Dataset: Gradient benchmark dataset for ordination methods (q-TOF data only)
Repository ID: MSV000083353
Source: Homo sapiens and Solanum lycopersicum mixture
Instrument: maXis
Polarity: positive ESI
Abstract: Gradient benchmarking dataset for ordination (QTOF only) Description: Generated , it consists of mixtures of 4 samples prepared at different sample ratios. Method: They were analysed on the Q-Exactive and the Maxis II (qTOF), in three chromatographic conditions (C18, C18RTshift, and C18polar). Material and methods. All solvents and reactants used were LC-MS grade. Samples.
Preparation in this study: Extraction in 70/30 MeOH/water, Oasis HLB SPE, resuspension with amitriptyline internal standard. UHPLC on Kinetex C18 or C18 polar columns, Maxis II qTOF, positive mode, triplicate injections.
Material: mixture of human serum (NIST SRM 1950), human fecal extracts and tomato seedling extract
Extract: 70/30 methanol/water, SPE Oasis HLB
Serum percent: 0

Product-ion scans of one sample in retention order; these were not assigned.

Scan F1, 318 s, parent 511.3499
97.0650 : 29; 201.1643 : 33; 217.1549 : 26; 467.3482 : 100; 468.3497 : 28

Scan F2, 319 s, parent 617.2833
121.1039 : 3; 203.0541 : 4; 265.0084 : 7; 283.0202 : 100; 284.0244 : 6; 285.0268 : 2; 335.2571 : 31; 336.2641 : 7; 357.0546 : 2; 413.9850 : 2; 455.9808 : 2; 475.9900 : 2; 477.9865 : 5; 540.0080 : 5; 558.0176 : 3

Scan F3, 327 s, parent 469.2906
85.0255 : 8; 91.0548 : 14; 93.0700 : 27; 97.0280 : 39; 99.0452 : 10; 101.0241 : 16; 105.0714 : 19; 107.0875 : 26; 109.0301 : 10; 109.1037 : 17; 119.0849 : 17; 121.1020 : 47; 123.1166 : 11; 127.0407 : 24; 131.0867 : 26; 133.1020 : 23; 135.1187 : 28; 145.1024 : 26; 147.1175 : 18; 149.1337 : 12; 159.1209 : 16; 163.1123 : 9; 173.1333 : 28; 183.0684 : 10; 215.1805 : 47; 233.1888 : 16; 307.2288 : 100; 308.2304 : 22

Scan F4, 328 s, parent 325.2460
91.0555 : 44; 93.0699 : 72; 95.0865 : 87; 105.0720 : 57; 107.0866 : 87; 109.1022 : 58; 117.0701 : 35; 119.0848 : 26; 121.1022 : 82; 123.1175 : 17; 131.0868 : 79; 133.1020 : 69; 135.1163 : 100; 136.1231 : 12; 145.1020 : 93; 147.1172 : 32; 149.1335 : 52; 159.1189 : 71; 160.1236 : 13; 173.1336 : 59; 174.1366 : 20; 187.1500 : 31; 189.1636 : 22; 205.1618 : 12; 205.1974 : 12; 215.1820 : 91; 216.1826 : 28; 233.1903 : 53

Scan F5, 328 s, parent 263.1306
91.0560 : 5; 93.0720 : 7; 97.0303 : 15; 98.9762 : 23; 105.0699 : 6; 107.0873 : 5; 109.0289 : 6; 112.9900 : 20; 116.9863 : 6; 118.9998 : 5; 128.9887 : 5; 131.0023 : 73; 132.0061 : 6; 134.9973 : 8; 140.9847 : 7; 143.0055 : 5; 144.9836 : 5; 149.0149 : 100; 153.0099 : 8; 161.0105 : 5; 167.0238 : 68; 168.0286 : 8; 177.0101 : 10; 181.0011 : 5; 189.0080 : 5; 191.0248 : 14; 203.0232 : 22; 257.1095 : 5

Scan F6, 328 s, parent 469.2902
85.0286 : 21; 91.0550 : 18; 93.0714 : 47; 95.0863 : 24; 97.0299 : 51; 99.0440 : 14; 101.0249 : 21; 105.0700 : 16; 107.0870 : 26; 109.0293 : 17; 109.1028 : 25; 117.0717 : 12; 119.0869 : 21; 121.1026 : 56; 127.0399 : 34; 131.0863 : 28; 133.1028 : 31; 135.1169 : 37; 145.1030 : 32; 147.1175 : 24; 149.1343 : 18; 151.1128 : 12; 159.1185 : 25; 173.1334 : 23; 215.1811 : 36; 233.1907 : 22; 307.2278 : 100; 308.2303 : 16

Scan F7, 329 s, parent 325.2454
81.0702 : 27; 91.0558 : 61; 93.0703 : 78; 95.0867 : 71; 105.0722 : 52; 107.0868 : 82; 109.1027 : 52; 110.1049 : 16; 117.0709 : 21; 119.0868 : 29; 121.1019 : 90; 123.1192 : 24; 131.0866 : 87; 133.1027 : 58; 135.1180 : 100; 137.1328 : 16; 145.1022 : 84; 147.1190 : 56; 149.0959 : 20; 149.1336 : 41; 159.1181 : 85; 173.1348 : 54; 177.1296 : 17; 187.1503 : 28; 189.1679 : 15; 215.1804 : 78; 216.1832 : 20; 233.1907 : 49

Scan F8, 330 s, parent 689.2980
149.0961 : 4; 307.1588 : 4; 497.1837 : 12; 498.1959 : 7; 499.1922 : 4; 540.0009 : 5; 555.1941 : 7; 556.1982 : 11; 557.2011 : 16; 558.2105 : 5; 559.2126 : 5; 575.2118 : 4; 629.2211 : 10; 630.2344 : 13; 631.2360 : 5; 643.2429 : 8; 644.2428 : 9; 645.2563 : 5; 657.2543 : 65; 658.2645 : 100; 659.2660 : 66; 660.2623 : 28; 661.2751 : 11; 671.1859 : 4; 671.2700 : 63; 672.2746 : 44; 673.2735 : 20; 674.2701 : 12

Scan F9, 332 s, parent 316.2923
81.0686 : 8; 91.0538 : 13; 93.0706 : 20; 94.0665 : 13; 95.0837 : 15; 97.1025 : 7; 98.0603 : 9; 105.0711 : 15; 107.0880 : 14; 109.1028 : 37; 117.0722 : 7; 119.0854 : 25; 120.0803 : 7; 121.0999 : 24; 122.1001 : 6; 133.1001 : 12; 140.1085 : 6; 151.0784 : 8; 250.2557 : 29; 252.2307 : 6; 252.2596 : 8; 254.2432 : 6; 262.2553 : 43; 263.2371 : 10; 280.2640 : 100; 281.2634 : 17; 298.2760 : 38; 299.2748 : 7

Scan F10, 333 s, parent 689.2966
497.1854 : 11; 498.1845 : 7; 511.1970 : 3; 512.2095 : 3; 515.1883 : 3; 540.0073 : 3; 556.1971 : 12; 557.2017 : 15; 558.2089 : 5; 559.1859 : 2; 575.2048 : 3; 629.2211 : 4; 630.2278 : 9; 631.2294 : 5; 632.2291 : 2; 643.2443 : 5; 644.2493 : 4; 657.1585 : 3; 657.2554 : 52; 658.2609 : 100; 659.1848 : 3; 659.2636 : 52; 660.2673 : 27; 661.2726 : 7; 671.2706 : 57; 672.2710 : 27; 673.2754 : 12; 674.2733 : 5

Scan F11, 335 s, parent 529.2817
95.0867 : 15; 107.0854 : 6; 109.1024 : 6; 111.1164 : 14; 121.0629 : 5; 195.0098 : 10; 197.0831 : 7; 198.9864 : 5; 211.2054 : 62; 212.2058 : 6; 229.2204 : 22; 285.2434 : 100; 286.2542 : 18; 336.2228 : 6

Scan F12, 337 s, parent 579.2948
95.0839 : 5; 109.0286 : 4; 109.1004 : 6; 121.1025 : 14; 123.1222 : 6; 135.1187 : 6; 147.1180 : 12; 149.1323 : 13; 151.1127 : 4; 151.1453 : 4; 159.1178 : 6; 163.1503 : 7; 173.1342 : 17; 175.1501 : 4; 187.1473 : 10; 188.1522 : 4; 190.9963 : 9; 209.1554 : 5; 243.2120 : 29; 244.2163 : 6; 261.2217 : 100; 262.2242 : 19; 279.2362 : 7; 305.1253 : 5; 335.2590 : 27; 336.2695 : 11; 353.2291 : 5; 353.2712 : 16

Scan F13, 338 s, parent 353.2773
81.0702 : 10; 91.0550 : 27; 93.0696 : 34; 95.0865 : 49; 105.0701 : 27; 107.0855 : 42; 109.1022 : 58; 117.0705 : 15; 119.0878 : 23; 121.1002 : 28; 123.1171 : 24; 131.0867 : 44; 133.1018 : 15; 135.1179 : 65; 137.1326 : 12; 145.1028 : 29; 147.1180 : 23; 149.1332 : 37; 161.1333 : 25; 163.1500 : 28; 173.1321 : 31; 175.1456 : 19; 177.1656 : 10; 187.1493 : 28; 201.1638 : 13; 243.2132 : 35; 261.2214 : 100; 262.2245 : 18

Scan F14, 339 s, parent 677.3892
95.0858 : 5; 107.0863 : 4; 109.1014 : 7; 121.1022 : 10; 123.1179 : 7; 131.0868 : 5; 133.1030 : 4; 135.1176 : 12; 145.1027 : 6; 147.1182 : 7; 149.1338 : 13; 159.1189 : 8; 161.1333 : 7; 163.0619 : 4; 163.1492 : 9; 173.1341 : 11; 177.1660 : 4; 187.1498 : 8; 233.2274 : 5; 243.2119 : 25; 244.2151 : 5; 261.2220 : 100; 262.2256 : 18; 279.2326 : 7; 335.2581 : 27; 336.2612 : 5; 353.2688 : 20; 354.2719 : 5

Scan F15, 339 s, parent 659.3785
85.0291 : 5; 91.0402 : 4; 95.0868 : 5; 97.0291 : 13; 109.0300 : 5; 109.1021 : 7; 115.0387 : 4; 121.1023 : 10; 127.0404 : 18; 131.0874 : 4; 133.1020 : 5; 135.1174 : 9; 145.0511 : 15; 145.1031 : 5; 147.1177 : 7; 149.1341 : 7; 159.1175 : 6; 161.1342 : 5; 183.0665 : 12; 187.1477 : 7; 201.0770 : 8; 243.2103 : 6; 261.2216 : 29; 262.2245 : 7; 335.2586 : 100; 336.2626 : 21; 363.2545 : 8; 479.3008 : 8

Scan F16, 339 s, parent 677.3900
95.0856 : 6; 107.0858 : 5; 109.1011 : 8; 121.1013 : 10; 123.1173 : 7; 131.0855 : 6; 133.1015 : 5; 135.1171 : 12; 145.1010 : 5; 147.1168 : 6; 149.1322 : 13; 159.1165 : 8; 161.1325 : 7; 163.0603 : 4; 163.1478 : 10; 173.1325 : 11; 177.1634 : 4; 187.1475 : 9; 233.2250 : 4; 243.2097 : 26; 244.2130 : 5; 261.2200 : 100; 262.2233 : 18; 279.2308 : 8; 335.2559 : 25; 336.2584 : 5; 353.2654 : 18; 354.2703 : 4

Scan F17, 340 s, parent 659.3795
85.0289 : 7; 91.0396 : 5; 93.0709 : 4; 95.0860 : 6; 97.0290 : 14; 107.0857 : 7; 109.1020 : 9; 121.1013 : 7; 123.1160 : 5; 127.0389 : 18; 131.0870 : 5; 133.1013 : 5; 135.1170 : 7; 145.0494 : 9; 147.1186 : 9; 149.1334 : 8; 159.1185 : 10; 161.1332 : 9; 173.1326 : 6; 183.0639 : 10; 201.0759 : 10; 243.2088 : 6; 261.2210 : 28; 262.2209 : 6; 335.2563 : 100; 336.2601 : 25; 363.2504 : 6; 479.2987 : 7

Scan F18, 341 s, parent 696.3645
95.0857 : 4; 121.1035 : 5; 147.0310 : 4; 156.0391 : 9; 173.1336 : 4; 177.0093 : 3; 228.0587 : 7; 237.0657 : 4; 243.2093 : 4; 261.2230 : 23; 262.2245 : 7; 277.1404 : 31; 279.0370 : 4; 293.0557 : 10; 311.0649 : 8; 321.0490 : 7; 335.2600 : 11; 336.2608 : 3; 347.0956 : 4; 353.2709 : 5; 358.1651 : 100; 358.6659 : 38; 359.1673 : 11; 365.1045 : 8; 421.1295 : 6; 437.1906 : 7; 537.3037 : 66; 538.3090 : 9

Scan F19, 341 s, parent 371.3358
211.2059 : 4; 243.9381 : 2; 247.9350 : 4; 265.9427 : 2; 268.2645 : 100; 269.2688 : 20; 311.9454 : 2

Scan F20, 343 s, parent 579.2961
95.0873 : 5; 107.0859 : 3; 109.1022 : 5; 121.1026 : 6; 123.1177 : 3; 131.0866 : 4; 133.1028 : 5; 135.1181 : 11; 145.1026 : 5; 147.1169 : 7; 149.1331 : 10; 159.1182 : 8; 161.1340 : 5; 163.1497 : 8; 173.1340 : 13; 177.1659 : 4; 187.1490 : 10; 191.0032 : 5; 233.2268 : 5; 243.2117 : 31; 244.2161 : 6; 261.2224 : 100; 262.2245 : 22; 279.2336 : 3; 335.2580 : 14; 336.2625 : 3; 353.2706 : 23; 354.2744 : 5

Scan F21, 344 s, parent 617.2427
162.9929 : 7; 181.0009 : 5; 182.9969 : 5; 201.0078 : 12; 219.0182 : 14; 240.9708 : 8; 246.9631 : 8; 258.9778 : 6; 264.9706 : 45; 282.9802 : 75; 300.9914 : 100; 301.9989 : 6; 302.9931 : 6; 317.1787 : 54; 318.1854 : 12; 335.1913 : 46; 336.1929 : 6; 357.0130 : 5; 375.0275 : 17; 391.2175 : 16; 455.9881 : 6; 475.9961 : 5; 477.9896 : 9; 489.1780 : 8; 540.0045 : 18; 557.2086 : 16; 558.0111 : 6; 599.2206 : 12

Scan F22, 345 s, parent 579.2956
95.0863 : 4; 107.0863 : 3; 109.1027 : 6; 119.0866 : 4; 121.1025 : 7; 123.1181 : 4; 131.0871 : 4; 133.1022 : 4; 135.1181 : 11; 137.1352 : 3; 145.1026 : 6; 147.1190 : 6; 149.1340 : 11; 159.1182 : 8; 161.1343 : 6; 163.1495 : 9; 173.1344 : 12; 177.1660 : 3; 187.1490 : 7; 191.0024 : 4; 233.2289 : 4; 243.2119 : 29; 244.2151 : 5; 261.2224 : 100; 262.2261 : 19; 335.2592 : 12; 353.2691 : 21; 354.2739 : 5

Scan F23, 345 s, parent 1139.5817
95.0869 : 4; 109.1014 : 3; 111.0437 : 3; 123.1190 : 2; 127.0404 : 2; 135.1168 : 3; 175.1478 : 2; 191.0028 : 6; 209.0107 : 4; 243.2119 : 3; 261.2223 : 11; 262.2261 : 3; 335.2574 : 17; 353.2659 : 3; 561.2716 : 100; 562.2744 : 31; 563.2704 : 9

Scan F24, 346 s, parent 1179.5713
249.0057 : 4; 341.0498 : 7; 375.2511 : 100; 376.2562 : 22; 377.2551 : 5; 583.2527 : 11; 601.2654 : 62; 602.2723 : 19; 603.2634 : 7

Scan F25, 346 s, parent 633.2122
145.1071 : 6; 164.9869 : 9; 198.9700 : 8; 233.0129 : 6; 244.9241 : 5; 262.9320 : 9; 280.9421 : 8; 298.9581 : 11; 300.9470 : 6; 312.9692 : 7; 331.1341 : 10; 332.1583 : 8; 333.1511 : 100; 334.1507 : 21; 335.2125 : 7; 335.2579 : 40; 336.2615 : 6; 336.9661 : 7; 354.9736 : 7; 356.9788 : 8; 371.9828 : 17; 372.9897 : 30; 373.9866 : 5; 374.9877 : 12; 392.9994 : 8; 407.1938 : 14; 408.1902 : 5; 616.1971 : 5

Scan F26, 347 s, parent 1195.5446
375.2516 : 7; 601.2703 : 9; 617.2322 : 100; 618.2361 : 29; 619.2254 : 11; 622.0263 : 5; 623.2556 : 3

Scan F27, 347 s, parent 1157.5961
155.0657 : 5; 161.1335 : 5; 164.1543 : 7; 175.1554 : 5; 184.0670 : 5; 233.2297 : 6; 243.2165 : 22; 259.2168 : 5; 261.1897 : 10; 261.2249 : 100; 262.2237 : 13; 263.2254 : 6; 279.2369 : 8; 335.2546 : 10; 336.2634 : 6; 353.2698 : 55; 354.2736 : 15; 355.2940 : 5; 375.2489 : 5; 515.9547 : 5; 561.2775 : 18; 562.2729 : 6; 583.2631 : 9; 601.2522 : 7

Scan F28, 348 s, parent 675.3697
165.0971 : 19; 220.9550 : 15; 243.2083 : 21; 244.9391 : 22; 261.2033 : 16; 261.2246 : 41; 262.2208 : 33; 262.9569 : 17; 264.9691 : 20; 286.9574 : 16; 342.9893 : 15; 343.0213 : 15; 359.0449 : 16; 366.1310 : 15; 379.0005 : 21; 385.9935 : 16; 513.3113 : 100; 514.3004 : 37; 617.2177 : 54; 618.2391 : 22; 620.2430 : 17; 639.2073 : 41

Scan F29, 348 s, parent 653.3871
95.0878 : 8; 97.0309 : 7; 109.1047 : 8; 121.1024 : 9; 123.1205 : 11; 135.1178 : 5; 137.1371 : 10; 153.1268 : 8; 164.0673 : 8; 177.0107 : 6; 199.1683 : 5; 219.2132 : 67; 220.2152 : 29; 237.2227 : 60; 238.2270 : 16; 262.0805 : 5; 287.2025 : 6; 311.2578 : 100; 312.2616 : 15; 313.2640 : 5; 329.2592 : 8; 363.2622 : 5; 403.1602 : 6; 471.1579 : 16; 475.1862 : 5; 617.2204 : 6; 622.0196 : 11

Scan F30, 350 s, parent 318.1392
81.0345 : 5; 98.9778 : 7; 118.9225 : 9; 136.9328 : 22; 148.0574 : 5; 154.9436 : 28; 172.9541 : 41; 182.9968 : 7; 184.0000 : 12; 190.9642 : 100; 192.9623 : 7; 210.9681 : 17; 214.9619 : 6; 228.9773 : 28; 237.0285 : 6; 246.9870 : 17; 255.0389 : 8; 270.0040 : 5; 280.9798 : 6; 298.9844 : 5

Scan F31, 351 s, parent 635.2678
107.0666 : 7; 137.1326 : 10; 167.1053 : 9; 171.1271 : 6; 177.0959 : 6; 190.9627 : 22; 228.9848 : 18; 280.9926 : 6; 298.9887 : 16; 316.9953 : 48; 333.1571 : 7; 335.0087 : 6; 337.2006 : 17; 338.1997 : 6; 373.0291 : 7; 455.1805 : 24; 473.1995 : 100; 474.1880 : 19; 491.2048 : 16

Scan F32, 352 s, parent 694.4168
109.0975 : 10; 121.1025 : 16; 147.1196 : 7; 163.1505 : 9; 173.1354 : 10; 175.1496 : 9; 177.1690 : 7; 179.1449 : 7; 187.1486 : 9; 196.1157 : 9; 228.0594 : 8; 243.2134 : 23; 244.2178 : 9; 261.2210 : 78; 262.2256 : 11; 277.1421 : 26; 293.0554 : 33; 311.0645 : 18; 317.1827 : 8; 321.0461 : 18; 335.2592 : 12; 353.2711 : 16; 358.1652 : 100; 358.6688 : 40; 359.1673 : 8; 455.1086 : 6; 615.3207 : 11; 615.8280 : 6

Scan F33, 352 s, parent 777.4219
161.0921 : 20; 176.1165 : 22; 200.9753 : 17; 261.2242 : 17; 293.0529 : 42; 321.0511 : 59; 332.1400 : 18; 333.1346 : 16; 339.0676 : 18; 357.1745 : 21; 467.1933 : 19; 469.2026 : 100; 549.2730 : 32; 551.2885 : 49; 569.2387 : 24; 571.2517 : 16; 775.3582 : 19

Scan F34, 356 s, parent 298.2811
82.0678 : 11; 91.0541 : 7; 93.0697 : 8; 94.0655 : 12; 95.0516 : 4; 95.0875 : 37; 100.0691 : 5; 105.0704 : 10; 107.0839 : 12; 108.0813 : 7; 109.0997 : 5; 112.0771 : 4; 119.0862 : 16; 121.0987 : 9; 122.0965 : 7; 124.1103 : 5; 133.1037 : 5; 134.0964 : 11; 135.0936 : 4; 137.1290 : 5; 250.2543 : 57; 251.2574 : 9; 252.2622 : 4; 252.2821 : 4; 260.2319 : 7; 262.2556 : 24; 280.2636 : 100; 281.2659 : 18

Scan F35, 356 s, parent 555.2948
93.0709 : 7; 95.0858 : 4; 97.1019 : 4; 107.0865 : 9; 109.1040 : 8; 111.0469 : 4; 111.1181 : 5; 121.1033 : 28; 122.1021 : 6; 123.1185 : 5; 135.1171 : 37; 137.1370 : 11; 139.1133 : 11; 149.1355 : 18; 150.1357 : 4; 151.1488 : 4; 153.1310 : 5; 163.1477 : 7; 177.1664 : 7; 219.2117 : 54; 220.2139 : 10; 237.2223 : 100; 238.2262 : 21; 255.2312 : 6; 280.2644 : 4; 311.2602 : 94; 312.2611 : 16; 313.2708 : 4

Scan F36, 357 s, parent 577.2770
97.0651 : 3; 115.0372 : 4; 121.1045 : 4; 145.1008 : 4; 147.9743 : 4; 159.1169 : 5; 169.0372 : 4; 173.1351 : 5; 176.9820 : 4; 212.9785 : 4; 213.9960 : 3; 230.9964 : 7; 249.0056 : 11; 253.1945 : 5; 261.2206 : 9; 262.2271 : 4; 292.0898 : 3; 334.2372 : 3; 341.0518 : 4; 351.2495 : 100; 352.2553 : 28; 393.2331 : 4; 393.2621 : 4; 458.1685 : 5; 479.2968 : 5; 559.2513 : 6

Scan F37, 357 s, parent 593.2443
161.0164 : 25; 183.0002 : 16; 201.0123 : 17; 219.0231 : 12; 240.9721 : 15; 242.9793 : 13; 246.9689 : 15; 254.9877 : 17; 259.0161 : 11; 264.9721 : 48; 266.9554 : 10; 282.9827 : 62; 300.9921 : 100; 302.9922 : 13; 311.1914 : 61; 311.3010 : 11; 329.1962 : 39; 339.2235 : 12; 367.2203 : 27; 375.0238 : 34; 385.2236 : 19; 465.1805 : 22; 533.2048 : 20; 557.1954 : 14

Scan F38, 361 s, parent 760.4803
93.0430 : 24; 145.0518 : 20; 184.0744 : 30; 292.1903 : 100; 293.1519 : 29; 293.2055 : 34; 510.2747 : 21; 598.4142 : 31

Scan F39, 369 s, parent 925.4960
130.0649 : 24; 397.2046 : 26; 585.1586 : 39; 622.0330 : 31; 625.1455 : 28; 922.0042 : 100; 923.0345 : 63

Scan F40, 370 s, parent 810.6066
109.1050 : 11; 114.0977 : 14; 133.1026 : 19; 144.1384 : 16; 159.1157 : 15; 161.1359 : 45; 168.1380 : 16; 187.1102 : 10; 255.2124 : 100; 256.2251 : 15; 271.2067 : 12; 667.4631 : 18; 668.4622 : 14; 785.3920 : 10; 792.5739 : 40

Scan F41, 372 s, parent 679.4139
95.0833 : 8; 109.1015 : 14; 111.0792 : 6; 133.0996 : 4; 135.1143 : 8; 137.1337 : 7; 138.0973 : 4; 147.1187 : 6; 149.1369 : 7; 161.1305 : 8; 163.0647 : 17; 163.1477 : 4; 165.1651 : 11; 175.1512 : 12; 179.1784 : 5; 189.1685 : 4; 193.1599 : 4; 207.1783 : 5; 211.1175 : 4; 245.2273 : 70; 246.2286 : 13; 247.2391 : 5; 263.2370 : 100; 264.2444 : 12; 337.2729 : 55; 338.2761 : 20; 355.2814 : 5; 622.0324 : 14

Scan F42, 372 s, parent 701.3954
97.0303 : 7; 140.0461 : 8; 153.0528 : 8; 184.0679 : 11; 194.1006 : 7; 251.0662 : 7; 259.0818 : 9; 283.0923 : 8; 339.2121 : 7; 347.0841 : 9; 359.1751 : 15; 360.1719 : 12; 365.1014 : 16; 393.2617 : 17; 421.1261 : 7; 539.2711 : 12; 539.3238 : 100; 540.3260 : 34; 643.9521 : 8

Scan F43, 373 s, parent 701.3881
259.0816 : 5; 278.1429 : 10; 293.0530 : 7; 347.0874 : 9; 359.1750 : 29; 359.6760 : 18; 360.1766 : 10; 365.1079 : 17; 421.1323 : 8; 539.3167 : 100; 540.3232 : 27; 541.3212 : 7

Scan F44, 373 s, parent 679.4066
95.0862 : 6; 109.1013 : 14; 121.1009 : 5; 123.1179 : 10; 133.1015 : 5; 135.1188 : 4; 137.1348 : 4; 145.0514 : 6; 147.1173 : 8; 149.1342 : 8; 151.1479 : 6; 161.1337 : 11; 163.0626 : 4; 163.1494 : 8; 165.1637 : 6; 175.1493 : 7; 179.1440 : 3; 179.1789 : 5; 189.1652 : 5; 193.1598 : 4; 245.2271 : 65; 246.2308 : 12; 263.2378 : 100; 264.2408 : 19; 337.2732 : 60; 338.2783 : 13; 355.2858 : 4; 622.0291 : 6

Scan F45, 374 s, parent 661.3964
91.0394 : 20; 97.0287 : 18; 99.0453 : 6; 100.0460 : 6; 107.0870 : 10; 109.0272 : 9; 121.1018 : 6; 127.0412 : 26; 134.1010 : 7; 135.1223 : 8; 145.0512 : 22; 146.0538 : 7; 147.0791 : 6; 147.1173 : 6; 149.1371 : 8; 175.1485 : 9; 183.0680 : 10; 201.0789 : 9; 245.2274 : 24; 263.2394 : 26; 264.2462 : 6; 305.2435 : 6; 337.2760 : 100; 338.2762 : 17; 339.2705 : 8; 365.2670 : 9; 463.3078 : 7; 602.0250 : 8

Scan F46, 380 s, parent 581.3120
95.0862 : 9; 109.1012 : 17; 119.0864 : 4; 121.0993 : 5; 123.1171 : 12; 133.1008 : 12; 135.1173 : 8; 137.1351 : 11; 147.1180 : 12; 149.1324 : 9; 151.1479 : 7; 155.1435 : 4; 161.1328 : 9; 163.1489 : 13; 165.1667 : 6; 175.1495 : 16; 177.1658 : 4; 179.1819 : 5; 189.1660 : 6; 191.0013 : 6; 203.1810 : 4; 217.1957 : 4; 245.2276 : 80; 246.2298 : 15; 263.2378 : 100; 264.2404 : 23; 337.2733 : 37; 338.2784 : 8

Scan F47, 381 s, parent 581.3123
93.0710 : 4; 95.0855 : 11; 107.0853 : 5; 109.1018 : 14; 119.0850 : 5; 121.1020 : 11; 123.1174 : 12; 133.1026 : 10; 135.1165 : 9; 137.1340 : 6; 147.1195 : 8; 149.1339 : 14; 151.1490 : 9; 155.1430 : 3; 161.1346 : 16; 163.1502 : 16; 165.1651 : 8; 175.1485 : 14; 179.1811 : 5; 189.1650 : 8; 191.0041 : 3; 203.1793 : 5; 245.2271 : 69; 246.2291 : 9; 263.2372 : 100; 264.2411 : 18; 337.2734 : 41; 338.2775 : 11

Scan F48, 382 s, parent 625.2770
393.9701 : 4; 413.9749 : 2; 415.9727 : 2; 455.9869 : 3; 475.9952 : 4; 477.9914 : 6; 540.0057 : 14; 541.0090 : 3; 558.0164 : 5; 622.0291 : 100; 623.0328 : 31

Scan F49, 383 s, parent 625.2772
393.9712 : 4; 413.9751 : 2; 415.9738 : 2; 455.9871 : 3; 475.9942 : 4; 477.9896 : 6; 540.0063 : 15; 541.0090 : 4; 558.0181 : 5; 622.0290 : 100; 623.0324 : 31

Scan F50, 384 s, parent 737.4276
171.1106 : 21; 193.1174 : 22; 275.1276 : 19; 437.1912 : 24; 487.2181 : 50; 491.2672 : 100; 492.2699 : 36; 493.2102 : 20; 622.0344 : 29; 719.3861 : 19; 734.3914 : 18; 735.3820 : 29; 735.4167 : 30

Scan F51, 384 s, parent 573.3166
98.9854 : 4; 155.0115 : 16; 173.0233 : 3; 239.2390 : 5; 261.0378 : 4; 313.2741 : 100; 314.2781 : 24; 315.2827 : 3
